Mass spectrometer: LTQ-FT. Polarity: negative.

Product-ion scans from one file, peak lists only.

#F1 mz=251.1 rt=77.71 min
s (> 30 %): [251.1]
m (10–30 %): [207.2 209.2 223.2 233.3]
w (≤ 10 %): [95.2 97.0 163.0 165.1 169.3 179.4 182.1 183.1 189.3 193.0 194.1 195.2 208.2 215.2 221.5 222.3 235.9]

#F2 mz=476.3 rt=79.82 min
s (> 30 %): [279.3]

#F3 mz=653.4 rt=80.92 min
s (> 30 %): [397.2 415.2]
w (≤ 10 %): [235.0 287.2 305.1 398.2]

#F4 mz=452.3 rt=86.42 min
s (> 30 %): [255.2]

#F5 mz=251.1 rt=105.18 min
s (> 30 %): [206.9 251.1]
w (≤ 10 %): [207.9 222.6 225.0 232.9]
